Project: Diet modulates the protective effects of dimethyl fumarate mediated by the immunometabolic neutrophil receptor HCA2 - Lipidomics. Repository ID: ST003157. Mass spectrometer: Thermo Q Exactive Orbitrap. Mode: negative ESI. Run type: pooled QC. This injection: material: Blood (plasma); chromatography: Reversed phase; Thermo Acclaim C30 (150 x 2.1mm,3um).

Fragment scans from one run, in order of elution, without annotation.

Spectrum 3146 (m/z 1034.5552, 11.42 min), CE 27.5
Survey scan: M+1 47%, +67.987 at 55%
++++ over 60%:
112.9872
++ 5 to 25%:
91.9737 180.9744
+ up to 5%:
110.8771 110.9899 212.1506 799.0762

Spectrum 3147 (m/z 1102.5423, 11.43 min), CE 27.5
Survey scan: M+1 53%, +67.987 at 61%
++++ over 60%:
112.9870
++ 5 to 25%:
91.9735 180.9740 248.9602
+ up to 5%:
106.8519 114.0501 132.1437 237.2952

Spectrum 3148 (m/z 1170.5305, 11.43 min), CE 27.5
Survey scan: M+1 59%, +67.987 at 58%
++++ over 60%:
112.9872
++ 5 to 25%:
91.9731 91.9779 133.9283 180.9745 248.9613 592.7517

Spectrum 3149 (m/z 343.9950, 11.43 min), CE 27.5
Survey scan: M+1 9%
++++ over 60%:
300.0046 343.9945
+++ 25 to 60%:
91.9736 103.9215 334.1104

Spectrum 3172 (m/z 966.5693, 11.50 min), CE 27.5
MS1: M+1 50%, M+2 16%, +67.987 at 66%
++++ over 60%:
112.9871
++ 5 to 25%:
91.9737
+ up to 5%:
180.9752 279.2335 473.9892 873.2893

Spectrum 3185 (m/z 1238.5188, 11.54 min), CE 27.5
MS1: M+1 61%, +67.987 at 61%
++++ over 60%:
112.9870
+++ 25 to 60%:
91.9764 180.9740 248.9609
++ 5 to 25%:
195.9711 254.2915 369.7697 493.4551 552.8267 751.6396 786.7719

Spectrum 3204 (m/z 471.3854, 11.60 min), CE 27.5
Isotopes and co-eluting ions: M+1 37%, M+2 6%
++++ over 60%:
471.3843
++ 5 to 25%:
91.9729
+ up to 5%:
70.9029 72.9653 266.2533 429.7144 465.7950

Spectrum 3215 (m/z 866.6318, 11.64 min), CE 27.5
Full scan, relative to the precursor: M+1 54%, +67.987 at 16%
++++ over 60%:
331.2642
+++ 25 to 60%:
91.9780
++ 5 to 25%:
133.1129 217.1306 266.8189 297.8181 310.1705 492.3422 552.0704 647.7908 657.8055 672.5958 829.2989

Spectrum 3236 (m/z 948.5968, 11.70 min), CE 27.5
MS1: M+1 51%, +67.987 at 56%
++++ over 60%:
112.9872
++ 5 to 25%:
91.9760
+ up to 5%:
78.0176 78.1029 198.8586 239.2221 364.8911 528.6029

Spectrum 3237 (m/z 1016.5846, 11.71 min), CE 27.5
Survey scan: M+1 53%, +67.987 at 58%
++++ over 60%:
112.9869
++ 5 to 25%:
91.9734
+ up to 5%:
117.8541 271.3327 459.4373 708.7963

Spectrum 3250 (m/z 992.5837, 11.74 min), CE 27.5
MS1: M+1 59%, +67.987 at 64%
++++ over 60%:
112.9871
++ 5 to 25%:
91.9741
+ up to 5%:
180.9746 254.8753

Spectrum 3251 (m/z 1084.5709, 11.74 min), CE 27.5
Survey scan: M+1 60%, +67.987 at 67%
++++ over 60%:
112.9871
++ 5 to 25%:
91.9754 180.9737 250.0576 386.9957 469.9265 526.1362 530.9943
+ up to 5%:
101.0657 112.8503 203.9799 221.0242 412.3519 721.1472

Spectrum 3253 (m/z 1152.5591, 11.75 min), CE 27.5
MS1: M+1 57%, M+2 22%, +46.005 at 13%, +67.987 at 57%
++++ over 60%:
112.9870
++ 5 to 25%:
91.9723 91.9785 127.9546 206.9821

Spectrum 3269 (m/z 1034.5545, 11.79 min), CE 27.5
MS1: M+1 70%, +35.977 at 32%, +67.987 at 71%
++++ over 60%:
91.9768 112.9871
++ 5 to 25%:
112.1376 138.0641 238.9529 467.2952 472.7153 515.0788 552.9608

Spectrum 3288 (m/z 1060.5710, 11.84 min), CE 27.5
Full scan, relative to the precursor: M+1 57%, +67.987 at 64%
++++ over 60%:
112.9871
++ 5 to 25%:
91.9719 91.9772 180.9739
+ up to 5%:
157.0420 308.2321 949.8617

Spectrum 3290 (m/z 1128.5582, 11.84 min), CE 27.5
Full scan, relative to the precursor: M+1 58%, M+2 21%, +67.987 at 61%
++++ over 60%:
112.9870
+++ 25 to 60%:
91.9751
++ 5 to 25%:
113.9554 180.9739 202.9946 247.8408 248.9597 361.2472 761.4471 779.5755

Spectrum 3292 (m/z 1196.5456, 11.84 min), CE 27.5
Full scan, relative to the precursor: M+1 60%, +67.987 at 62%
++++ over 60%:
112.9872
+++ 25 to 60%:
91.9750
++ 5 to 25%:
83.9058 104.9079 107.8569 113.0507 127.8393 248.1680 248.9617 468.2944 642.6405 1072.8931

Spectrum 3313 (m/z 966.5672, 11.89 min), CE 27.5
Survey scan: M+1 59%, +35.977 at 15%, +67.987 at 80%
++++ over 60%:
112.9871
+++ 25 to 60%:
91.9774
++ 5 to 25%:
77.8582 78.3379 84.4388 141.3863 840.1009

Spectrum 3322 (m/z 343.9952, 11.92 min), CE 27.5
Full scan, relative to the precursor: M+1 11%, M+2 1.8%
++++ over 60%:
256.0151 300.0060 343.9960
+++ 25 to 60%:
65.9728 71.1024 91.9726 91.9775 181.9596 245.9949 329.1375

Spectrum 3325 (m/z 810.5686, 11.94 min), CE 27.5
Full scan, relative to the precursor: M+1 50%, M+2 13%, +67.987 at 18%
++++ over 60%:
303.2332
++ 5 to 25%:
91.9763 259.2429 504.0110 524.3361
+ up to 5%:
63.0883 94.0790 128.1252 215.1594

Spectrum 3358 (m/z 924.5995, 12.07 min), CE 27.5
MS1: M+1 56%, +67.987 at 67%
++++ over 60%:
112.9872
++ 5 to 25%:
91.9768
+ up to 5%:
225.8896 437.1215 490.7117 761.1821

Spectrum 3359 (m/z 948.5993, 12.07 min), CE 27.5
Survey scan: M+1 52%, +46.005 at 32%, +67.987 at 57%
++++ over 60%:
91.9764 112.9874
+++ 25 to 60%:
346.1782 803.7163
++ 5 to 25%:
242.0334 322.3306 548.2709

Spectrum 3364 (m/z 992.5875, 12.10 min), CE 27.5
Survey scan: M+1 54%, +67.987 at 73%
++++ over 60%:
112.9872
+++ 25 to 60%:
91.9766
++ 5 to 25%:
180.9735 198.8005 275.8470 353.3389 775.8385 834.1211

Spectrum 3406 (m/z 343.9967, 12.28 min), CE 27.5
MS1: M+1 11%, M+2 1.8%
++++ over 60%:
91.9736 300.0056 343.9957
+++ 25 to 60%:
57.9682 91.9787 163.7975 223.0025 256.0163 332.8217

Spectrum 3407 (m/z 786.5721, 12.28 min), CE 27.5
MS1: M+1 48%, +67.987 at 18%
++++ over 60%:
279.2332
++ 5 to 25%:
91.9732 144.0025 504.7071 562.0651 659.5508 675.5609
+ up to 5%:
84.0422 90.9187

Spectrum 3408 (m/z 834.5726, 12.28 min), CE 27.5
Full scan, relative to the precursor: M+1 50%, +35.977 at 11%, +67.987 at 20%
++++ over 60%:
329.2500
+++ 25 to 60%:
91.9716 91.9779 285.2588
++ 5 to 25%:
149.8416 259.9923 538.5967 583.4289 650.5157 797.0446 828.9788

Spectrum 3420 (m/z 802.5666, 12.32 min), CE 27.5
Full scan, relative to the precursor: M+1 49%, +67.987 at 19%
++++ over 60%:
279.2323 281.2496
+++ 25 to 60%:
91.9727 91.9788 283.2637
++ 5 to 25%:
73.0250 249.9633 253.8451 434.7806

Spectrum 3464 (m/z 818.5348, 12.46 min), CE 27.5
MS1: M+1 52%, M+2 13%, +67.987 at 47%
++++ over 60%:
303.2331
+++ 25 to 60%:
91.9763
++ 5 to 25%:
65.0514 173.1528 411.8415 464.3143 580.3334

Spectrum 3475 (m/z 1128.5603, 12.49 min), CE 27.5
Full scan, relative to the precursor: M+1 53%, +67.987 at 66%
++++ over 60%:
112.9871
+++ 25 to 60%:
91.9784
++ 5 to 25%:
91.9722 96.1100 111.1110 180.9746 248.9609 942.6407

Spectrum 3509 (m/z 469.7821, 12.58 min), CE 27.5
++++ over 60%:
59.2748 79.4346 91.9777 101.8401 102.2725 129.0811 140.6809 245.8242

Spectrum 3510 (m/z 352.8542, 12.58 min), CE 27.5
++++ over 60%:
60.0600 91.0196 91.9739 137.0625 190.7684 285.3218 319.3217

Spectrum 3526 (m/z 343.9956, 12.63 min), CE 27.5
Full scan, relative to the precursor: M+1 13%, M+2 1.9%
++++ over 60%:
91.9737 300.0056
+++ 25 to 60%:
256.0146 343.9944
++ 5 to 25%:
98.9771

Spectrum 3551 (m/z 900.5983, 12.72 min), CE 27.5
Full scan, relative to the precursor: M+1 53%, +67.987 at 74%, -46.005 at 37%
++++ over 60%:
112.9872
+++ 25 to 60%:
91.9746
++ 5 to 25%:
140.1209 301.9852 460.9265 474.1450 626.6908

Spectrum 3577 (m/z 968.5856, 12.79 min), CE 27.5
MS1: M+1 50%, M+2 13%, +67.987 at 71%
++++ over 60%:
112.9871
++ 5 to 25%:
91.9742
+ up to 5%:
139.8615 168.8754 474.8701

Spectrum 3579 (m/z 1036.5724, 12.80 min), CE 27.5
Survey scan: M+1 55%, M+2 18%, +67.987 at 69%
++++ over 60%:
112.9871
++ 5 to 25%:
91.9734 180.9741
+ up to 5%:
142.1373 162.2096 539.8412 807.4926 897.3493 917.3525 955.7029

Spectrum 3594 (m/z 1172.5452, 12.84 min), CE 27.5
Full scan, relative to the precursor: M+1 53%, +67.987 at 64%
++++ over 60%:
112.9873
+++ 25 to 60%:
248.9612
++ 5 to 25%:
91.9732 91.9785 180.9737 310.9399 457.7516 1142.2439

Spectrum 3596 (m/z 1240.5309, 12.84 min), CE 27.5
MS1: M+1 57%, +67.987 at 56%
++++ over 60%:
112.9870
+++ 25 to 60%:
91.9722 91.9787 180.9741 248.9608
++ 5 to 25%:
165.0737

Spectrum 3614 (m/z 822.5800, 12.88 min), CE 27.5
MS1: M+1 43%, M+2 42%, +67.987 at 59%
++++ over 60%:
281.2487
+++ 25 to 60%:
283.2643
++ 5 to 25%:
91.8852 91.9768 160.9879 177.1610 612.7000 772.5982
+ up to 5%:
63.9117

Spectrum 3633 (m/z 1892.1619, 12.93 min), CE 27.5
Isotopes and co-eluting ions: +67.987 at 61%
++++ over 60%:
180.9752 248.9610 430.9626 1725.0419
+++ 25 to 60%:
142.1965 156.8107 252.0599 308.7107 348.7765 528.6129

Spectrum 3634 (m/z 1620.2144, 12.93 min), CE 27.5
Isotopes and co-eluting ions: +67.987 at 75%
++++ over 60%:
281.2488
+++ 25 to 60%:
283.2639 772.5909
++ 5 to 25%:
282.2517 284.2679 773.5837
+ up to 5%:
128.8670 163.7765 206.4215 281.2176 281.2733 705.4657 1246.0364

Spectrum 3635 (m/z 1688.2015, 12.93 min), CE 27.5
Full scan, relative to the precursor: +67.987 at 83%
++++ over 60%:
281.2491 772.5905
+++ 25 to 60%:
162.3718 411.6381 498.2932 737.3019 746.5819 1366.5990

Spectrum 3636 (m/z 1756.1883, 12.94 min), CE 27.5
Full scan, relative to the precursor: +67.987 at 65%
++++ over 60%:
281.2462 457.6815 864.3417 1349.9086 1669.7548
+++ 25 to 60%:
122.0336 130.9773 143.2572 195.4232 244.1146 302.6336 385.0456

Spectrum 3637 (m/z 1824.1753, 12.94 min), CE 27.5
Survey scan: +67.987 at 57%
++++ over 60%:
180.9748 351.6982 377.3233 633.0541 837.7938 994.2354 1193.9182 1344.7828 1416.1604
+++ 25 to 60%:
135.0630 173.8035 191.4805 205.8917 233.6773

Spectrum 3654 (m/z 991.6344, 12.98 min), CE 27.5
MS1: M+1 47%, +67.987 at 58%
++++ over 60%:
112.9872
+++ 25 to 60%:
91.9765
++ 5 to 25%:
133.8910 154.9322 163.9188 273.2574 301.9503 314.6815 795.6422 841.2472 955.5873

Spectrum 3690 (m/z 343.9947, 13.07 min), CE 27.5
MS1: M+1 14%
++++ over 60%:
300.0052
+++ 25 to 60%:
91.9770 325.9665 332.0896 343.9972
++ 5 to 25%:
55.0622

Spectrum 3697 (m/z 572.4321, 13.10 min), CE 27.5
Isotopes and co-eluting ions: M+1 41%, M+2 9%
++++ over 60%:
572.4324
++ 5 to 25%:
91.9745
+ up to 5%:
117.0167 133.0065 233.1566 234.8007 313.3720 337.1117 350.7441

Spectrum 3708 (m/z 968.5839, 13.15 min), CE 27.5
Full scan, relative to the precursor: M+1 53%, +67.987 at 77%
++++ over 60%:
112.9872
++ 5 to 25%:
91.9740
+ up to 5%:
180.9756 182.9862 205.9709

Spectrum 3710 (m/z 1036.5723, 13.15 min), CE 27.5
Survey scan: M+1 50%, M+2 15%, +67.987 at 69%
++++ over 60%:
112.9872
++ 5 to 25%:
91.9760 180.9745
+ up to 5%:
125.9346 309.3752 773.7042

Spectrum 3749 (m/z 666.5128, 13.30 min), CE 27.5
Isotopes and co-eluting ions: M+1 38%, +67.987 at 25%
++++ over 60%:
241.2180
+++ 25 to 60%:
91.9733 152.9971 288.2929
++ 5 to 25%:
78.9595 91.9786 171.0489 248.0104 266.1552

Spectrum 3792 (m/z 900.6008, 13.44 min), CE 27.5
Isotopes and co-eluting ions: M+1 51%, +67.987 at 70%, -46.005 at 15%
++++ over 60%:
112.9872
++ 5 to 25%:
76.8722 91.9757 114.1115 213.1883 342.1580 421.2993 468.8053

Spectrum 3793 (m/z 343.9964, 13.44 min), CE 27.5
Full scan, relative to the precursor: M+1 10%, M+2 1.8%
++++ over 60%:
91.9751 300.0053
+++ 25 to 60%:
58.0105 135.1207 136.9883 256.0164 343.9960

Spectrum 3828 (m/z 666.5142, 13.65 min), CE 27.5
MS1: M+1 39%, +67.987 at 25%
++++ over 60%:
241.2184
+++ 25 to 60%:
91.9749 152.9969 288.2917
++ 5 to 25%:
78.9595 211.9592 351.4229 377.2097 395.2195 627.9067

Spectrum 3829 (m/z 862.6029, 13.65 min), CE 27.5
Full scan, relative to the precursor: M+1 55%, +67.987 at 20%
++++ over 60%:
91.9776 327.2327
+++ 25 to 60%:
68.0505 178.8346 179.1846 219.8203 283.2423 303.2321 451.8025
++ 5 to 25%:
80.0878 98.9076

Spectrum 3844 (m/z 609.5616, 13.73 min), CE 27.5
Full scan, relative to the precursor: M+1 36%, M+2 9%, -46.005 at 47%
++++ over 60%:
91.9771
+++ 25 to 60%:
126.0055 275.1498 300.3193

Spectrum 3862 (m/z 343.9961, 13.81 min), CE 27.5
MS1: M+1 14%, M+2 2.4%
++++ over 60%:
91.9728 256.0172 300.0065 343.9965
+++ 25 to 60%:
77.0577 91.9790 107.8484 164.1179

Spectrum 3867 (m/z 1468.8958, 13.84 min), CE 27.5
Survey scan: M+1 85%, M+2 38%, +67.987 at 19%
++++ over 60%:
306.0831 1468.8865
++ 5 to 25%:
101.0256 113.0258 116.0370 143.0365 158.0472 161.0471 262.0921 634.6136 796.6591 958.7219 1161.8116 1401.2974

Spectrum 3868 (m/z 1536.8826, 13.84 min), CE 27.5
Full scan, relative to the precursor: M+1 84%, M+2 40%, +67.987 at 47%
++++ over 60%:
1468.8840
+++ 25 to 60%:
306.0822 328.0653 1228.2643
++ 5 to 25%:
123.6597 218.0681 343.5262 350.3818 465.0961 482.3470 862.3557 1110.6520

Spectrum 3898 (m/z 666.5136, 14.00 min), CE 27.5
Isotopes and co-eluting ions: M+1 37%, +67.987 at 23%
++++ over 60%:
241.2178
+++ 25 to 60%:
152.9970 288.2931
++ 5 to 25%:
78.9595 91.9767 377.2102 395.2196 542.6900

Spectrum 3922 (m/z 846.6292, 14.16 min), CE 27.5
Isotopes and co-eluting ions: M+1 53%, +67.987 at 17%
++++ over 60%:
281.2488
+++ 25 to 60%:
297.2793
++ 5 to 25%:
69.9701 84.9125 91.9740 100.8530 109.0008 500.2206 786.5911

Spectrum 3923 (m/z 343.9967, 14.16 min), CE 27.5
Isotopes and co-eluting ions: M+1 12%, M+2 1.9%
++++ over 60%:
300.0049
+++ 25 to 60%:
91.9778 104.9291 256.0162 343.9965
++ 5 to 25%:
88.8929 99.9209
